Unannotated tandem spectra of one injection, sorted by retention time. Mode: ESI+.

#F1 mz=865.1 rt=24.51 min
# VERY STRONG (60-100%)
474.9 506.3 865.0
# STRONG (25-60%)
492.3
# MEDIUM (5-25%)
334.5 352.5 366.2 380.2 490.2 491.1 491.7 505.0 505.7
# WEAK (0-5%)
316.7 333.4 344.5 348.5 362.4 394.5 478.9 481.2 484.6 485.5 486.5 488.3 489.2 503.5 809.0

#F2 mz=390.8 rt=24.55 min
# VERY STRONG (60-100%)
148.9 278.6
# STRONG (25-60%)
166.7
# MEDIUM (5-25%)
260.4
# WEAK (0-5%)
112.5 162.9 165.8 180.6 259.3

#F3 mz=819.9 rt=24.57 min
# VERY STRONG (60-100%)
413.2 491.6 623.5 773.8
# STRONG (25-60%)
286.5 625.2 667.8 672.9 746.3 783.9

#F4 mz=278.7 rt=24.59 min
# VERY STRONG (60-100%)
148.9 166.5
# STRONG (25-60%)
204.5
# MEDIUM (5-25%)
203.9 214.6

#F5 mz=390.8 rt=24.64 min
# VERY STRONG (60-100%)
148.9 278.7
# STRONG (25-60%)
166.6
# MEDIUM (5-25%)
180.6 260.4
# WEAK (0-5%)
112.6 162.9 277.9

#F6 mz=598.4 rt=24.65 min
# VERY STRONG (60-100%)
541.4
# STRONG (25-60%)
362.3 417.9 485.3 542.1
# MEDIUM (5-25%)
194.2 249.5 278.8 298.9 306.0 354.1 355.0 361.5 410.9 418.6 484.1 486.0 498.9 579.0 579.9
# WEAK (0-5%)
186.4 390.8 466.9 468.9 497.7 581.0 595.9 596.7

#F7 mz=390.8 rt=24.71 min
# VERY STRONG (60-100%)
148.9 278.6
# STRONG (25-60%)
166.7
# MEDIUM (5-25%)
260.3
# WEAK (0-5%)
112.6 162.9 180.5

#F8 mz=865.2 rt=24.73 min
# VERY STRONG (60-100%)
474.9 506.0 865.0
# STRONG (25-60%)
492.2 506.6
# MEDIUM (5-25%)
316.8 334.6 351.7 352.5 366.4 380.2 486.5 488.4 489.9 491.2 504.7
# WEAK (0-5%)
339.0 362.9 374.7 394.3 474.2 485.0 503.7 508.1

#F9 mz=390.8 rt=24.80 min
# VERY STRONG (60-100%)
148.9 278.6
# STRONG (25-60%)
166.6
# MEDIUM (5-25%)
180.6 260.4
# WEAK (0-5%)
112.4 149.6 162.9 259.0 259.7

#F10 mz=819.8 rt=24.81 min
# VERY STRONG (60-100%)
603.4 624.0 625.0 662.8 703.6 713.4 718.9 795.8
# STRONG (25-60%)
334.2 493.0 635.1 734.1 759.0 766.0 782.9
# MEDIUM (5-25%)
536.2 719.6 720.2 732.5 781.8 790.3 819.9

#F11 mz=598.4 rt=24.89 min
# VERY STRONG (60-100%)
541.6
# STRONG (25-60%)
418.4
# MEDIUM (5-25%)
299.4 305.9 354.6 361.6 362.4 410.5 417.4 485.4 486.2
# WEAK (0-5%)
193.9 298.7 307.1 355.5 387.6 402.3 411.4 498.5 499.4 542.5 579.8 581.0

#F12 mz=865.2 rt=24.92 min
# VERY STRONG (60-100%)
474.9 865.1
# STRONG (25-60%)
506.0 506.6
# MEDIUM (5-25%)
333.9 334.7 352.2 490.2 491.4 492.2 505.1
# WEAK (0-5%)
316.9 348.6 351.2 365.5 366.3 379.9 380.7 394.5 474.1 477.7 479.6 482.1 485.6 488.1 489.3 504.1 702.0

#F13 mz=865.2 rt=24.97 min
# VERY STRONG (60-100%)
474.9 506.2 865.0
# MEDIUM (5-25%)
334.6 348.5 352.4 366.0 491.0 491.9 492.5
# WEAK (0-5%)
316.8 362.7 379.7 380.6 394.4 482.0 487.1 488.0 489.9 503.7 504.7 706.9

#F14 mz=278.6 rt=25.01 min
# VERY STRONG (60-100%)
166.6
# MEDIUM (5-25%)
147.1 148.9 250.0
# WEAK (0-5%)
233.0 264.5

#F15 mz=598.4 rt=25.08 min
# VERY STRONG (60-100%)
541.7
# STRONG (25-60%)
417.8
# MEDIUM (5-25%)
305.9 354.8 361.5 362.3 410.7 418.5 485.3 486.0 578.9 580.0
# WEAK (0-5%)
194.1 242.5 243.3 249.9 298.8 355.6 409.9 411.4 467.0 467.8 498.2 540.7 593.7 595.9 598.3

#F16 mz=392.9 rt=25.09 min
# VERY STRONG (60-100%)
148.9 279.7
# STRONG (25-60%)
149.8 166.6 261.4 278.6
# MEDIUM (5-25%)
112.6 150.8 167.7 181.6 260.3 280.6
# WEAK (0-5%)
113.6 162.8 163.6 180.7 258.6

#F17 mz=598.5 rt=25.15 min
# VERY STRONG (60-100%)
541.6
# STRONG (25-60%)
361.9 418.0 485.5
# MEDIUM (5-25%)
249.8 298.1 305.6 306.6 354.6 355.4 362.7 409.8 410.9 542.2 579.8
# WEAK (0-5%)
193.6 299.0 299.6 361.1 391.0 411.6 418.8 467.8 468.9 498.9 500.5 578.8 596.6

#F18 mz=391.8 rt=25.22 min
# VERY STRONG (60-100%)
148.8 278.6
# STRONG (25-60%)
166.6 260.4
# WEAK (0-5%)
112.6 149.5 180.7 258.8 259.6 279.6

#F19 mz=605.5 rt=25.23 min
# VERY STRONG (60-100%)
549.2
# STRONG (25-60%)
493.2
# MEDIUM (5-25%)
369.8 425.5 595.0 605.1
# WEAK (0-5%)
313.7 410.0 426.3 436.7 441.7 595.9

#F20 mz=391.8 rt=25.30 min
# VERY STRONG (60-100%)
148.9 278.6
# STRONG (25-60%)
166.6
# MEDIUM (5-25%)
112.6 259.9 260.5
# WEAK (0-5%)
150.0 162.9 180.6 258.6 279.8

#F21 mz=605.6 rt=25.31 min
# VERY STRONG (60-100%)
549.3
# STRONG (25-60%)
493.2 605.2
# MEDIUM (5-25%)
425.6 595.0
# WEAK (0-5%)
362.3 369.5 410.0 418.5 426.3 437.0 596.0

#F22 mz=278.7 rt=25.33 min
# VERY STRONG (60-100%)
166.6
# MEDIUM (5-25%)
112.4 148.9 180.8 220.9
# WEAK (0-5%)
146.8 214.6

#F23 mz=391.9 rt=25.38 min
# VERY STRONG (60-100%)
148.8 278.6
# STRONG (25-60%)
166.6 260.5
# MEDIUM (5-25%)
259.8 277.8
# WEAK (0-5%)
112.5 149.6 162.8 180.6 259.0

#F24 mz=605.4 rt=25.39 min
# VERY STRONG (60-100%)
549.2
# STRONG (25-60%)
493.0
# MEDIUM (5-25%)
369.6 425.8 493.6 595.0 605.1
# WEAK (0-5%)
410.2 418.7 437.2

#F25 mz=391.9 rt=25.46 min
# VERY STRONG (60-100%)
148.8 278.6
# STRONG (25-60%)
166.6 260.3
# MEDIUM (5-25%)
112.5
# WEAK (0-5%)
162.9 180.6 259.3 279.7

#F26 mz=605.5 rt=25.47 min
# VERY STRONG (60-100%)
549.2
# STRONG (25-60%)
493.1
# MEDIUM (5-25%)
369.6 417.9 425.6 594.9 605.2
# WEAK (0-5%)
313.5 410.1 436.9 596.0

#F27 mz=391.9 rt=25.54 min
# VERY STRONG (60-100%)
148.9 278.6
# STRONG (25-60%)
166.7 260.3
# MEDIUM (5-25%)
112.5 162.8
# WEAK (0-5%)
180.6 259.3 279.7

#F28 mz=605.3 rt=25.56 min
# VERY STRONG (60-100%)
549.1
# STRONG (25-60%)
425.6 493.0 605.1
# MEDIUM (5-25%)
369.6 595.0
# WEAK (0-5%)
278.7 313.6 362.4 409.9 418.5 437.0 550.0

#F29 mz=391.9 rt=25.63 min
# VERY STRONG (60-100%)
148.9 278.6
# STRONG (25-60%)
166.6 260.4
# WEAK (0-5%)
112.2 162.9 180.5 258.6 259.5 277.7

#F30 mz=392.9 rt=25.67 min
# VERY STRONG (60-100%)
148.8 279.6
# STRONG (25-60%)
149.9 166.6 261.3 278.6
# MEDIUM (5-25%)
112.4 113.6 167.8 180.7 259.5 260.3 280.7
# WEAK (0-5%)
150.9 163.9 235.2 257.8 295.6 392.9

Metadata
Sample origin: Pseudomonas aeruginosa
Instrument: LCQ Advantage
Sample: treatment: untreated; strain: PA14
Dataset: Biofilm inhibitor taurolithocholic acid alters colony morphology, specialized metabolism, and virulence of Pseudomonas aeruginosa
Keywords: Bile acids, biofilms, taurolithocholic acid
